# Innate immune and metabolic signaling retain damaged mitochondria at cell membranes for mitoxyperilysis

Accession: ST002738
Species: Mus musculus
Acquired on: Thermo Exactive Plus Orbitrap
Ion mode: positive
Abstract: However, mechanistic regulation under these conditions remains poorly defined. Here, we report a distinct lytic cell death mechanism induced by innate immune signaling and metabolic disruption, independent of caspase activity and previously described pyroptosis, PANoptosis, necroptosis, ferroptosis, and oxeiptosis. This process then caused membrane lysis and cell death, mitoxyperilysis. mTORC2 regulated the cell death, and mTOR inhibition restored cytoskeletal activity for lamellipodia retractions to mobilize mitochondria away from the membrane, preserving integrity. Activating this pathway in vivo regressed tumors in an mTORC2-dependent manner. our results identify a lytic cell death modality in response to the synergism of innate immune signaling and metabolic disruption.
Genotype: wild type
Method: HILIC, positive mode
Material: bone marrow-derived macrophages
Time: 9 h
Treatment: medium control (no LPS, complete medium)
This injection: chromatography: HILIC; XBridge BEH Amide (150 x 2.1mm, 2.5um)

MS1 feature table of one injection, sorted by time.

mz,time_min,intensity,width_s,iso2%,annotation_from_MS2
596.9686,17.96,8.1e6,33,-,
555.9662,17.96,7.6e6,31,-,
478.0254,17.96,6.7e6,13,-,
396.0221,17.96,4.7e6,13,-,
642.0304,17.96,4.0e6,16,-,
560.0280,18.00,7.5e6,13,-,
637.9688,18.00,6.3e6,54,-,
514.9659,18.00,5.5e6,31,-,
260.0265,18.07,6.1e6,9,-,
238.0447,18.07,4.7e6,9,-,
424.0322,18.07,4.6e6,9,-,
588.0383,18.07,3.5e6,9,-,
670.0408,18.07,3.4e6,9,-,
678.9702,18.11,5.7e6,29,-,
760.9735,18.11,3.7e6,33,-,
177.0245,18.11,3.6e6,20,-,
719.9714,18.15,4.3e6,33,-,
802.0156,18.18,8.1e6,54,-,
884.0182,18.22,5.5e6,54,-,
720.0131,18.26,5.5e6,54,-,
164.9204,18.33,2.2e7,11,-,
328.9258,18.33,9.0e6,9,-,
246.9231,18.33,8.7e6,11,-,
410.9289,18.33,6.5e6,11,-,
585.9723,18.33,6.1e6,9,-,
574.9348,18.33,4.7e6,9,-,
626.9730,18.33,4.5e6,11,-,
656.9369,18.33,4.4e6,9,-,
667.9749,18.33,4.4e6,11,-,
738.9399,18.33,3.7e6,14,-,
544.9715,18.33,3.3e6,9,-,
492.9323,18.37,6.0e6,11,-,
820.9426,18.37,3.8e6,11,-,
203.0525,18.41,7.9e6,9,-,
225.0342,18.41,5.8e6,9,-,
365.1045,18.45,3.5e6,18,-,
237.9960,18.48,3.7e6,9,-,
844.0197,18.60,9.5e6,68,-,
681.0163,18.60,3.6e6,72,-,
352.0040,18.78,1.2e7,184,-,
254.9823,18.93,4.3e6,196,-,
268.9978,18.97,6.1e8,189,1,
104.9922,18.97,2.2e8,203,-,
186.9952,18.97,2.0e8,198,-,
351.0006,18.97,1.3e8,184,-,
568.1836,19.31,1.1e7,11,5,
207.9720,19.47,9.7e6,35,1,
289.9746,19.47,3.9e6,25,-,
185.9902,19.54,6.7e6,39,-,
164.0082,19.58,3.7e6,49,-,
613.1573,19.66,1.7e7,9,8,
635.1394,19.66,1.5e7,9,6,
307.0825,19.66,1.0e7,9,-,
657.1215,19.66,8.9e6,9,5,
679.1023,19.66,6.6e6,9,7,
701.0846,19.66,3.5e6,9,-,
771.2610,19.85,5.5e6,12,10,
228.0369,20.01,1.5e7,19,1,
310.0395,20.01,8.1e6,16,1,
392.0424,20.01,3.4e6,14,-,
206.0550,20.25,3.0e7,35,1,
770.2769,20.29,4.3e6,10,-,
262.1503,20.33,1.0e7,14,-,
131.1178,20.37,1.3e7,12,-,C6H15N2O+
218.1496,20.37,1.0e7,12,-,C9H20N3O3+
276.1547,20.41,7.4e6,26,-,C11H21N3O5 [M+H]+
184.0731,20.48,1.5e8,46,-,C5H15NO4P+
708.2533,20.53,3.6e6,14,7,
730.2354,20.53,3.5e6,12,7,C26H45NNaO21+
246.1555,20.57,3.6e6,17,-,C9H20N5O3+
275.1706,20.73,5.7e6,14,2,
156.0767,20.77,1.4e7,104,-,histidine; C6H9N3O2 [M+H]+
375.2227,20.77,4.5e6,10,-,C16H31N4O6+
204.1340,20.77,3.8e6,17,-,
218.1495,20.85,1.9e7,17,1,C9H20N3O3+
204.1340,21.65,9.4e6,17,-,C8H18N3O3+
203.1500,21.94,7.7e6,41,-,
399.1435,22.02,1.1e7,36,4,S-adenosyl-L-methionine; C15H22N6O5S [M+H]+
260.1962,22.06,7.1e6,10,-,C12H26N3O3+
246.1807,22.14,4.3e6,10,-,C11H24N3O3+
157.1698,22.26,3.7e6,34,-,4-Amino-2;2;6;6-tetramethylpyridine; C9H20N2 [M+H]+
161.1284,22.30,1.8e7,14,-,
144.1018,22.30,1.1e7,14,-,C7H14NO2+
189.1595,22.34,7.0e6,21,-,C9H21N2O2+
147.1126,22.38,5.3e7,19,-,
130.0862,22.38,3.6e7,19,-,C6H12NO2+
84.0807,22.38,5.3e6,21,-,
169.0946,22.38,4.7e6,21,-,
148.1160,22.38,3.3e6,19,-,
175.1187,22.42,2.4e8,24,-,Arginine; C6H14N4O2 [M+H]+
176.1158,22.42,3.6e6,24,-,
197.1007,22.42,3.5e6,24,-,Arginine; C6H14N4O2 [M+Na]+
158.0923,22.42,3.3e6,24,-,
130.0973,22.58,8.7e6,26,-,
325.1596,22.74,1.8e7,12,1,
124.0869,22.86,7.9e6,19,-,
343.1437,26.06,1.2e7,66,-,
142.0349,27.96,1.9e7,130,15,
160.0455,27.96,6.6e6,135,14,
124.0243,28.00,1.3e7,126,16,
184.0454,28.00,5.1e6,128,14,
161.0295,28.00,3.4e6,133,-,
155.9742,29.73,7.6e6,10,-,
140.0019,30.37,4.0e6,344,-,
158.0125,30.41,6.3e6,393,-,
98.9753,30.86,6.0e6,403,-,
314.3046,40.92,4.0e6,1062,-,
297.2780,41.21,3.6e6,1069,-,
60.0446,41.69,3.3e7,1026,-,
271.2626,41.90,6.9e6,10,-,C17H35O2+
185.1147,43.04,1.3e7,10,-,
104.9923,43.04,1.2e7,10,-,
139.1229,43.41,4.0e6,42,-,
155.9739,44.59,3.6e7,7,7,
197.0003,44.59,1.8e7,7,16,
173.9846,44.59,1.1e7,17,-,
172.9560,44.59,6.8e6,7,-,
113.9634,44.59,6.1e6,7,-,
215.0107,44.59,4.7e6,7,-,
131.9295,44.59,3.9e6,7,-,
